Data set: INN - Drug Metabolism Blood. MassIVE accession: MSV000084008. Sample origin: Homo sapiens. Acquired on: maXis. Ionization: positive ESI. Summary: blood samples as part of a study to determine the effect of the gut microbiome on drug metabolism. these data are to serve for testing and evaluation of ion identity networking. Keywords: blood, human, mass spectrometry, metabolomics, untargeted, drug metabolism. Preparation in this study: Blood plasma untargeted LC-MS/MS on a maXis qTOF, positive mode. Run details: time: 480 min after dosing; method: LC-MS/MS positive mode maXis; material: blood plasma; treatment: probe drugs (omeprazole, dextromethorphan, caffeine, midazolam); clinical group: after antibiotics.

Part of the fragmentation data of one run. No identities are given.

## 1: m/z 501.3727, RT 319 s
501.371 100
93.075 12
269.955 10
82.944 10
138.908 9
292.247 9
339.170 8
445.146 8
181.082 8
296.214 8

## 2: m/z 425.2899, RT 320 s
425.286 100
423.228 10
319.311 9
196.857 8
402.948 8
359.219 8
366.269 8
391.359 7
358.930 7
381.159 7

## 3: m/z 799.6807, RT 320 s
184.073 100
245.991 4
184.041 3
550.245 3
746.243 3
395.730 3
428.681 3
370.755 3
410.812 3
687.148 3

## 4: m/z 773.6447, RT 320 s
184.072 100
185.072 15
773.644 14
548.652 8
467.347 7
184.026 7
270.979 6
494.218 6
504.124 6
694.467 6

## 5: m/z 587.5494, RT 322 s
587.552 100
553.431 8
163.111 6
469.358 6
459.336 5
117.958 5
275.112 5
163.137 5
162.908 5
505.136 5

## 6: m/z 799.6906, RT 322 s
184.073 100
383.171 4
451.290 4
765.473 3
672.985 3
538.857 3
146.980 3
183.945 3
185.080 2
294.168 2

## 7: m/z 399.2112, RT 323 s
399.210 100
248.238 11
377.995 10
377.075 10
245.060 9
184.074 8
358.309 8
384.211 8
123.122 8
208.918 8

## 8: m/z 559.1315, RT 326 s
559.131 100
301.213 12
557.249 4
374.104 4
283.047 4
356.065 4
281.044 3
503.297 3
192.132 3
223.061 3

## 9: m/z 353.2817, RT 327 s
353.283 100
331.304 69
313.293 29
77.004 16
81.069 14
75.027 12
228.198 11
121.063 11
285.016 11
129.108 10

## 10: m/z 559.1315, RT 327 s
559.133 100
301.212 61
557.377 10
281.172 10
302.213 7
357.072 7
336.215 5
373.099 5
262.143 5
225.052 4

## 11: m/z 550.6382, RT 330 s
531.423 100
332.833 94
515.313 78
502.902 72
548.459 72
338.169 68
284.815 66
137.088 64
375.914 64
381.297 62

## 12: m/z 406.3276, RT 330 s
406.324 100
360.329 22
347.264 8
359.764 8
404.327 7
195.097 7
288.835 7
223.158 6
349.125 6
361.347 5

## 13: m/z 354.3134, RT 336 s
331.303 100
313.294 14
131.089 11
129.069 7
188.099 7
332.311 7
127.092 6
296.281 6
145.099 6
193.196 6

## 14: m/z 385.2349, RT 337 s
385.233 100
383.323 15
338.344 13
184.072 12
197.074 9
179.063 8
132.991 8
158.961 8
350.311 8
185.079 7

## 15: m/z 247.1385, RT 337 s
124.085 100
206.142 14
221.150 11
123.934 8
190.067 7
124.168 5
148.080 5
212.138 5
132.986 5
83.058 4

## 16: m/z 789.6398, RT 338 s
184.073 100
787.671 7
424.322 6
786.610 5
384.956 4
572.306 4
293.926 4
667.410 4
302.291 4
142.946 4

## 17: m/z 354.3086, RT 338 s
331.302 100
313.291 43
354.312 27
332.303 21
349.312 20
113.079 18
147.083 16
85.102 16
295.276 15
314.292 15

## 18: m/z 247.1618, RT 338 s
124.086 100
165.114 12
247.163 12
125.088 9
80.949 8
189.112 8

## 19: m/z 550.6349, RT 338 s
547.350 100
534.040 95
547.397 95
382.302 91
481.345 91
307.115 84
166.061 81
324.223 81
518.333 81
108.040 74

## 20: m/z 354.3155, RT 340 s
331.303 100
354.319 35
313.291 31
100.066 13
95.013 12
251.173 10
99.060 10
77.006 10
314.298 9
113.075 9

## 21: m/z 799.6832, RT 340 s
184.072 100
799.674 19
185.076 7
186.075 3
781.651 3
98.951 3
269.135 2
79.056 2
337.101 2
658.652 2

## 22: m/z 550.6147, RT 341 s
515.250 100
356.217 91
461.360 89
409.265 87
548.261 85
482.192 81
515.441 77
547.435 74
382.294 70
548.440 70

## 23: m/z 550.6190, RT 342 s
505.302 100
548.055 96
437.187 77
424.280 71
390.063 69
337.932 65
80.946 63
353.265 63
505.350 63
406.070 62

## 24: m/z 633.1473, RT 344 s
633.151 100
355.068 13
373.097 11
357.073 5
299.060 5
372.115 4
357.044 4
331.100 3
287.004 3
324.991 3

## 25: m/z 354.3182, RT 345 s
331.300 100
313.296 49
354.313 46
332.304 42
127.095 27
267.003 20
113.076 18
147.087 17
101.043 15
129.072 12

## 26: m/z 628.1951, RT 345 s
371.104 100
355.071 78
223.064 52
372.097 39
356.070 38
445.119 29
299.066 29
224.065 26
373.093 23
285.006 20

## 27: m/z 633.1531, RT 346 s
633.146 100
332.104 22
630.237 17
331.097 14
373.101 7
431.095 7
371.110 7
361.032 7
140.067 6
372.100 6

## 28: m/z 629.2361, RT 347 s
331.101 100
629.238 54
343.102 52
355.077 12
332.101 10
344.103 7
223.066 5
371.096 4
301.078 4
309.121 4

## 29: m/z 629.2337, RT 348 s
331.102 100
629.234 73
343.101 42
332.102 21
344.109 11
371.105 7
321.119 6
331.046 5
281.045 4
97.062 4

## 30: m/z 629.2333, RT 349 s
331.102 100
629.235 87
343.102 40
332.104 33
344.105 5
371.103 4
391.291 4
333.106 4
494.434 4
573.290 3

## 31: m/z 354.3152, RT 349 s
331.304 100
354.314 58
313.292 33
99.061 27
77.002 26
349.304 17
113.072 14
117.075 13
75.026 13
314.300 13

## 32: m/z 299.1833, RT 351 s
299.183 100
211.075 46
107.967 45
271.146 43
234.963 41
172.960 37
214.152 36
255.255 36
148.080 34
162.905 30

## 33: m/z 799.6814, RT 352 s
184.071 100
185.075 5
547.025 4
322.808 4
693.120 4
461.713 3
195.047 3
296.135 3
278.806 3
350.972 3

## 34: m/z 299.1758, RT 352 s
299.179 100
239.107 27
179.148 25
273.880 25
95.084 24
253.902 24
256.253 23
263.158 19
241.858 19
282.283 19

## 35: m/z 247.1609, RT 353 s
124.085 100
125.085 13
107.062 10
123.894 9
238.901 9
148.089 8
161.973 7
220.184 7
80.951 7
189.118 6

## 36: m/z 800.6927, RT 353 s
184.074 100
630.711 4
124.999 3
419.300 3
440.999 3
196.864 3
403.954 3
428.272 3
147.118 2
328.984 2

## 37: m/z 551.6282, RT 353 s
551.627 100
116.107 13
204.894 13
543.376 12
488.162 11
304.822 10
309.168 10
357.837 10
415.215 10
299.709 9

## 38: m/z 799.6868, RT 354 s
184.071 100
413.272 8
764.373 4
185.079 3
192.898 3
796.638 3
782.673 3
138.096 3
587.532 3
568.787 2

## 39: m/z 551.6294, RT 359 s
551.636 100
490.315 47
445.432 25
193.080 22
377.175 21
286.814 19
206.899 18
263.160 18
190.900 17
323.961 15

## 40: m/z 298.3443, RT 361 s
298.348 100
253.181 9
182.032 8
251.960 7
257.143 7
296.305 7
162.902 6
80.946 6
228.157 6
253.082 5

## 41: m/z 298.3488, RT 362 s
298.348 100
211.124 10
114.100 9
258.247 8
169.159 8
233.896 7
296.190 7
256.148 6
158.927 6
196.109 5

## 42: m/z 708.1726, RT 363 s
708.168 100
539.845 10
419.075 9
192.946 8
511.037 8
607.381 8
251.134 7
639.996 7
665.220 7
417.272 7

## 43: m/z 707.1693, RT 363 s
707.170 100
355.071 5
373.111 4
224.063 4
356.067 3
371.103 2
357.072 2
223.067 2
537.199 2
281.044 2

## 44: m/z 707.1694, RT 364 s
707.171 100
357.066 4
373.097 4
431.085 3
285.013 2
356.074 2
447.125 1
225.043 1
300.065 1
430.095 1

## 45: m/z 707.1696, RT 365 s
707.170 100
342.023 6
372.105 6
301.064 6
286.004 5
357.071 5
206.888 5
225.068 4
355.068 4
373.086 4

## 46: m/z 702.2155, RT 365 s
371.102 100
299.061 46
355.067 44
559.538 44
223.065 39
446.117 39
224.060 35
429.084 28
297.080 27
431.103 27

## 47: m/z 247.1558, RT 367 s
124.085 100
125.087 12
148.083 9
129.944 5
90.980 5
182.970 4
217.887 3
144.001 3
206.137 2

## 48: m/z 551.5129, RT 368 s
551.519 100
282.272 45
142.900 41
368.091 31
517.469 31
241.878 28
299.295 28
241.986 27
281.293 26
347.797 24

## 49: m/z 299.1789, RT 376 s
299.181 100
215.884 19
82.943 18
257.144 16
184.885 16
258.892 15
269.263 15
282.274 10

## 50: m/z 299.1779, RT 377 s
283.286 100
80.950 97
82.944 83
253.188 49

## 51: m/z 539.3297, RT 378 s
282.277 100
299.310 58
537.538 51
298.275 15
165.120 13
414.986 13
453.775 13
281.293 11
284.291 11
413.813 11

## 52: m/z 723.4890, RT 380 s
685.434 100
686.446 33
663.451 22
664.457 9
551.320 7
607.387 5
495.266 5
687.441 5
440.201 5
608.398 4

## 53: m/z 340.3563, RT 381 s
340.352 100
338.342 22
210.148 11
121.097 9
228.225 9
338.178 9
321.302 9
138.905 8
82.946 7
202.990 7

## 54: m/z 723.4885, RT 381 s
685.434 100
686.438 25
663.456 15
607.395 10
495.262 8
664.452 7
552.338 4
608.400 4
439.200 4
551.332 3

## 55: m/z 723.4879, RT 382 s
685.435 100
686.442 28
663.452 14
664.458 11
551.330 10
607.393 8
687.453 6
495.260 6
608.414 3
703.436 3

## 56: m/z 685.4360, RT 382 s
685.436 100
665.454 1

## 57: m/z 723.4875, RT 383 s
685.437 100
686.437 23
663.455 20
607.391 9
551.325 6
664.463 6
687.436 5
608.394 4
685.355 3
439.200 2

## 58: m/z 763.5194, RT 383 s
101.070 100
102.072 11
334.896 11
709.595 8
217.102 8
350.999 8
525.992 7
701.765 7
316.973 7
370.804 7

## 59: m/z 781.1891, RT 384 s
781.187 100
124.085 14
372.100 14
371.084 12
445.128 11
356.070 11
357.064 10
429.089 9
116.106 9
430.091 8

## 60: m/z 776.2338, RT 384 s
355.068 100
371.099 84
223.066 48
445.118 41
114.066 39
356.069 38
281.049 27
431.084 21
373.105 21
266.996 20

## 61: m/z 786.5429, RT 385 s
783.189 100
784.184 82
663.458 34
124.086 26
782.185 19
184.070 17
123.088 13
607.404 8
608.381 7
376.742 7

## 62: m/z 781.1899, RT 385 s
781.188 100
373.101 14
356.072 12
372.105 11
371.098 11
360.028 7
224.064 5
266.993 5
357.068 5
298.087 4

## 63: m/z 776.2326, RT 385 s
371.101 100
355.070 84
445.119 65
429.091 36
356.074 33
341.023 30
372.100 28
359.029 28
281.050 27
297.085 25

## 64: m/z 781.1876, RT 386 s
781.188 100
371.098 11
373.097 10
355.070 9
447.119 8
429.084 7
223.061 7
356.070 7
372.105 6
357.068 5

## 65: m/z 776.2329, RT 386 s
371.101 100
355.070 83
445.121 49
429.088 46
356.069 46
372.105 36
341.016 31
223.062 31
357.066 31
299.062 26

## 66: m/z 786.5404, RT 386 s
783.190 100
784.188 37
124.086 22
184.072 16
663.455 9
607.385 8
782.194 8
608.400 5
183.999 4
123.092 4

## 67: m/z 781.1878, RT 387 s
781.182 100
297.080 11
355.068 11
357.072 10
446.120 7
124.086 7
223.062 7
371.101 6
356.071 5
301.061 5

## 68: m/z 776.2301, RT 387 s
355.069 100
371.103 60
297.075 56
223.063 48
445.122 47
372.100 45
281.054 41
356.067 29
447.118 28
300.053 26

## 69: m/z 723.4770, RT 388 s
685.436 100
686.439 32
663.455 25
607.392 15
551.326 8
664.470 7
495.261 7
608.396 6
687.437 5
552.327 4

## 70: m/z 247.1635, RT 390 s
124.086 100
247.165 36
206.142 22
165.113 18
80.948 15
125.085 11
148.089 11
189.112 9
107.060 9
90.983 8

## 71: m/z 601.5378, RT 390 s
601.531 100
157.085 10
178.998 10
344.829 10
196.001 10
256.818 10
140.065 9
599.558 9
208.893 9
267.077 9

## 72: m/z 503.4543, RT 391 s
503.451 100
300.055 13
387.253 12
501.418 12
107.964 11
233.915 11
501.005 11
165.923 10
194.974 10
461.043 10

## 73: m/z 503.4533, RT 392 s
503.455 100
107.968 26
362.749 15
80.947 12
184.872 12
309.129 12
393.190 11
337.869 10
501.439 9
242.850 9

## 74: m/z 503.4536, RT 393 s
503.452 100
501.382 17
80.947 12
190.907 10
463.012 10
233.223 10
337.193 10
123.041 9
463.038 9
350.080 9

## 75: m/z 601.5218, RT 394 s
601.528 100
255.932 16
558.074 14
481.186 13
177.051 13
148.945 12
555.686 12
259.980 11
599.257 10
543.865 9

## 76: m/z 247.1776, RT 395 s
124.085 100
125.089 11
80.947 8
148.085 8
206.139 5
227.917 5
240.873 5
234.949 4
164.964 4
163.951 4

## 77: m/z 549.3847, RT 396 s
483.999 100
547.467 100
80.946 91
134.019 84
344.937 84
377.149 82
531.338 80
168.968 77
254.821 77
82.943 75

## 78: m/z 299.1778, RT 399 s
297.321 100
283.280 60
253.174 42
121.952 32

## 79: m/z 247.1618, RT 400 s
124.085 100
80.948 17
206.136 8
189.116 6
125.087 4
88.075 4
235.884 4
206.062 3

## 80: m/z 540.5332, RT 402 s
537.534 100
540.535 80
538.536 74
299.306 42
282.277 31
281.295 19
80.947 17
537.336 16
256.818 14
537.264 8

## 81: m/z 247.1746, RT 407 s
124.085 100
80.947 17
189.112 7
107.063 5
181.974 4
125.088 4
206.141 4
199.974 3

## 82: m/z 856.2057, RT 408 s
856.205 100
357.065 27
372.095 23
356.077 20
373.102 16
371.099 15
123.097 14
283.043 14
807.572 13
232.897 13

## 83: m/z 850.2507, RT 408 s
371.102 100
355.064 93
356.072 43
445.111 43
299.061 33
429.084 26
281.055 20
406.990 18
357.061 18
365.270 15

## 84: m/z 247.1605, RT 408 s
124.085 100
247.159 22
125.092 15
221.063 12
230.142 11
159.978 11
189.112 10
148.088 8
205.094 8
210.996 6

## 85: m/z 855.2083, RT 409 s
855.207 100
355.071 24
372.098 20
371.101 20
299.059 15
446.124 13
356.066 12
373.099 12
357.071 9
853.254 8

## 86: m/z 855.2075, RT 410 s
855.207 100
356.071 12
371.097 12
373.098 11
357.072 10
355.068 9
445.111 9
372.093 8
341.015 8
852.268 7

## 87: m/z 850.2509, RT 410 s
355.068 100
371.100 81
356.067 38
299.060 28
373.098 28
445.121 24
429.091 22
342.015 21
357.073 20
359.024 20

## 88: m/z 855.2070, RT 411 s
855.206 100
371.099 26
355.069 13
446.124 10
297.078 9
360.042 9
449.114 9
372.109 9
373.105 9
356.066 7

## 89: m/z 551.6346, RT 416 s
551.633 100
317.010 8
549.293 8
263.123 8
298.346 8
532.463 7
313.178 7
381.328 7
426.211 7
294.947 6

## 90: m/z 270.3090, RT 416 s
270.311 100
184.884 7
181.080 7
242.239 5
82.945 4

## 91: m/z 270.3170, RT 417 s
88.073 100
186.215 91
117.036 74
156.992 70
233.055 67
227.065 47
213.010 44

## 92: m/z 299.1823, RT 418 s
299.185 100
184.881 11
256.260 9
270.274 7
119.086 7

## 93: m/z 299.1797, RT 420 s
299.184 100
80.947 9
90.980 9
284.300 7
195.115 7
213.004 7
201.132 7
165.816 6
132.865 6
133.023 5

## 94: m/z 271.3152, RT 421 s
186.219 100
212.236 86
136.048 76
169.976 71
189.111 71
168.075 69
204.017 55
256.260 55

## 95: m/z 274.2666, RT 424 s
80.946 100
76.996 74
257.272 65
216.918 52
196.972 46
217.045 46
83.103 44
254.248 43

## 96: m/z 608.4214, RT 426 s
608.419 100
605.400 21
274.884 14
606.446 12
440.715 12
497.373 12
527.216 12
417.822 11
196.871 11
217.950 11

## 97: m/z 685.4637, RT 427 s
514.893 100
293.868 98
357.064 98
395.842 95
261.072 91
683.440 88
631.602 81
682.260 79
158.964 74
352.861 74

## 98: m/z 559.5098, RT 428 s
559.512 100
342.777 13
198.855 10
381.177 9
431.208 9
363.307 9
364.179 9
115.965 9
557.401 8
82.943 8

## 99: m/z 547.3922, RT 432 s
305.140 100
298.348 72
545.397 67
221.041 51
190.894 47
226.947 42
318.149 42
502.210 41
279.143 40
313.322 40

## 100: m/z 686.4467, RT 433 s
686.443 100
569.380 21
400.851 19
533.928 18
644.990 16
281.836 15
410.103 15
429.089 14
454.978 14
235.129 14

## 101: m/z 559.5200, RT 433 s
559.517 100
443.168 16
365.200 14
148.979 12
207.060 12
220.854 11
418.230 11
500.186 11
502.258 11
316.856 10

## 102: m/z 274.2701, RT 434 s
80.949 100
153.036 85
82.941 58
132.978 51
107.966 34
254.952 32
255.254 31

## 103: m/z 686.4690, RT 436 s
226.946 100
664.913 70
200.953 59
209.075 55
355.068 55
346.941 54
390.910 51
119.955 48
684.578 48
247.135 42

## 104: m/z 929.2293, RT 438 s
929.223 100
371.102 37
355.066 35
356.067 33
299.059 27
445.123 25
429.101 20
927.163 18
373.095 17
447.126 17

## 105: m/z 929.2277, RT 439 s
929.227 100
431.084 38
355.071 34
371.095 34
445.127 32
372.097 30
297.083 27
147.119 22
916.010 20
268.004 20

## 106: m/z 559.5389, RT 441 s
515.817 100
307.065 98
143.999 80
129.986 74
223.856 74
335.826 72
494.967 67
80.944 65
276.804 65
520.264 65

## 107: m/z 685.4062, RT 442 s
683.441 100
355.155 52
457.238 47
578.866 47
325.086 42
470.956 42
312.784 40
455.711 37
622.156 37
638.870 37

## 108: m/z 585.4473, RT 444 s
585.448 100
260.990 9
384.853 9
249.919 9
135.000 8
457.926 8
460.792 8
572.587 8
250.805 7
409.944 7

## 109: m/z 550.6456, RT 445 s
298.346 100
281.292 33
299.780 29
184.888 27
216.923 25
226.949 24
276.807 23
547.484 23
324.153 22
346.857 22

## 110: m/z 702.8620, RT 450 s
226.949 100
430.913 69
158.963 35
362.920 23
434.828 16
665.843 16
582.323 14
280.908 13
174.943 13
678.520 12

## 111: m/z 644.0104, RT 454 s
644.013 100
564.108 22
554.093 17
385.671 16
363.945 13
367.955 13
452.803 13
585.171 13
420.796 12
301.245 11

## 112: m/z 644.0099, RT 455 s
644.013 100
492.280 10
518.726 8
248.903 7
571.199 7
384.017 6
471.737 5
499.601 5
543.909 5
382.874 5
